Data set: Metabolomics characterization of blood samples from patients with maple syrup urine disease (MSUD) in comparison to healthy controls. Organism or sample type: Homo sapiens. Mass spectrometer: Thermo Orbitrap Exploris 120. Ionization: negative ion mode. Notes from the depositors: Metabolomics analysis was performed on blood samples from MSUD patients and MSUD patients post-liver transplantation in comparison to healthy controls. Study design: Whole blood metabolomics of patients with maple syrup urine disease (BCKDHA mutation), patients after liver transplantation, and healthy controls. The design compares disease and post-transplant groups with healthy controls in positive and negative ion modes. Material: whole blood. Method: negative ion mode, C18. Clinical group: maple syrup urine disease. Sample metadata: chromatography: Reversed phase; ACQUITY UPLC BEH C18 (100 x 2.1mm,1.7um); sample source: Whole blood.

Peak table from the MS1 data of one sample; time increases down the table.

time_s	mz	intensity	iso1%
2	78.919	7.8e5	-
3	89.024	2.5e5	-
3	100.934	2.7e5	-
3	176.950	1.6e5	-
3	166.994	1.2e5	-
4	75.009	1.9e5	-
4	160.939	4.8e4	-
5	166.994	1.6e5	-
5	117.929	3.2e5	-
5	89.024	2.6e5	-
6	75.009	1.4e5	-
6	141.017	5.3e5	-
6	160.038	1.7e5	-
7	93.021	1.6e5	-
7	160.939	4.4e4	-
7	120.032	3.3e5	-
8	202.987	1.5e5	-
8	161.022	7.6e4	-
8	160.939	4.7e4	-
8	174.955	3.7e5	-
8	141.017	5.6e5	-
8	217.003	5.0e5	-
8	93.021	1.8e5	-
8	234.969	4.2e4	-
9	160.038	1.9e5	-
10	121.030	5.2e4	-
10	89.024	3.0e5	-
10	127.001	2.1e5	-
10	75.009	1.8e5	-
10	114.934	1.5e5	-
11	176.970	1.6e5	11
11	144.923	1.0e5	-
11	78.919	7.5e5	-
12	117.929	3.3e5	-
13	141.017	5.3e5	-
13	120.032	3.5e5	-
13	100.934	2.4e5	-
13	160.038	1.8e5	-
13	66.010	1.7e5	-
14	114.934	1.4e5	-
14	134.895	8.4e4	-
15	160.936	5.4e5	-
15	144.923	1.1e5	-
15	141.017	5.4e5	-
15	75.009	1.5e5	-
15	117.929	3.4e5	-
15	93.021	2.0e5	-
16	80.917	7.4e5	-
16	176.970	1.7e5	-
16	166.994	1.3e5	-
16	235.980	5.0e4	-
16	114.934	1.4e5	-
17	160.038	1.9e5	-
17	141.017	5.4e5	-
17	120.032	3.7e5	-
17	220.960	4.1e5	-
17	166.994	1.5e5	-
18	100.934	2.7e5	-
18	93.021	2.0e5	-
18	160.038	1.9e5	-
18	141.017	5.2e5	-
18	234.969	4.2e4	-
20	93.021	2.1e5	-
20	66.010	1.6e5	-
20	114.934	1.6e5	-
20	161.022	9.1e4	-
20	160.936	5.3e5	-
20	75.009	1.8e5	-
20	141.017	5.3e5	-
21	176.950	1.5e5	-
21	93.021	2.0e5	-
21	160.939	5.0e4	-
22	141.017	5.3e5	-
23	163.953	9.7e4	-
23	216.854	6.7e5	-
24	100.934	2.5e5	-
24	194.906	1.6e5	-
24	114.934	1.5e5	-
24	316.779	1.2e5	-
24	608.585	5.0e4	25
24	497.832	4.2e4	-
24	217.854	6.4e5	6
24	321.870	5.1e5	-
24	214.859	3.1e5	-
24	661.866	1.5e5	-
24	218.852	1.4e5	-
24	587.829	1.1e5	27
25	420.904	2.9e5	-
25	395.906	2.8e5	-
25	446.792	2.7e5	21
25	235.979	2.0e5	-
25	381.891	1.9e5	-
25	436.920	1.5e5	-
25	161.022	1.1e5	-
25	417.993	1.1e5	-
25	520.829	9.0e4	-
25	660.868	8.4e4	-
25	330.429	7.1e4	-
25	84.747	6.2e4	-
25	455.928	5.2e4	-
25	552.893	4.6e4	-
25	202.987	3.4e5	-
25	344.872	1.4e5	-
25	240.051	1.4e5	-
25	382.888	1.4e5	-
25	388.993	8.0e4	-
25	91.220	7.9e4	-
25	404.004	7.7e4	-
25	121.030	7.3e4	-
25	112.999	5.4e4	-
25	302.908	4.8e4	-
25	242.856	4.4e4	-
25	391.009	4.5e5	13
25	380.893	4.4e5	-
25	226.996	4.4e5	-
25	326.922	4.2e5	-
25	320.872	4.0e5	-
25	394.908	3.5e5	-
25	286.934	2.7e5	-
25	66.238	1.9e5	-
25	322.867	1.8e5	-
25	396.904	1.6e5	-
25	67.217	1.3e5	-
25	492.956	1.2e5	-
25	660.059	1.1e5	-
25	574.938	1.1e5	-
25	329.930	1.0e5	-
25	506.056	1.0e5	-
25	292.912	9.5e4	-
25	293.411	8.8e4	-
25	468.924	8.6e4	-
25	570.038	7.6e4	-
25	66.238	4.4e4	-
25	678.985	5.1e5	16
25	374.943	4.9e5	-
25	418.030	4.2e5	-
25	111.009	3.8e5	-
25	345.003	3.7e5	-
25	304.079	3.7e5	13
25	380.015	3.6e5	12
25	246.942	3.5e5	-
25	450.945	3.3e5	-
25	422.088	3.0e5	-
25	360.971	2.5e5	-
25	557.043	2.5e5	14
25	211.001	2.3e5	-
25	540.977	2.2e5	-
25	289.068	2.1e5	-
25	432.934	1.8e5	-
25	156.945	1.5e5	-
25	290.945	1.4e5	-
25	285.911	1.3e5	-
25	114.949	1.2e5	-
25	84.748	1.2e5	-
25	282.917	1.2e5	-
25	271.057	1.1e5	-
25	396.994	1.1e5	-
25	80.002	1.1e5	-
25	286.068	1.0e5	-
25	463.942	9.8e4	-
25	488.045	9.4e4	-
25	953.956	8.7e4	-
25	366.949	8.7e4	-
25	118.927	8.7e4	-
25	183.996	8.2e4	-
25	678.038	7.3e4	-
25	454.930	7.1e4	-
25	642.895	7.0e4	-
25	879.919	6.9e4	-
25	477.076	6.8e4	-
25	648.974	6.6e4	-
25	634.959	5.9e4	-
25	122.985	5.7e4	-
25	344.918	5.6e4	-
25	344.006	4.1e4	-
26	266.900	5.9e5	13
26	687.997	5.9e5	24
26	184.955	1.8e5	-
26	631.080	1.5e5	-
26	324.964	1.5e5	-
26	594.990	1.4e5	-
26	241.012	1.4e5	-
26	697.010	1.2e5	39
26	333.023	8.9e4	-
26	387.035	7.4e4	-
26	472.974	7.0e4	-
26	615.013	6.8e4	-
26	205.035	6.1e4	-
26	199.001	4.0e4	-
26	269.916	7.3e5	-
26	282.953	6.4e5	-
26	196.885	5.0e5	-
26	612.962	1.6e5	-
26	686.999	1.4e5	-
26	143.916	1.1e5	-
26	393.007	9.8e4	-
26	214.929	9.7e4	-
26	290.968	8.5e4	-
26	379.050	8.5e4	-
26	197.885	8.0e4	-
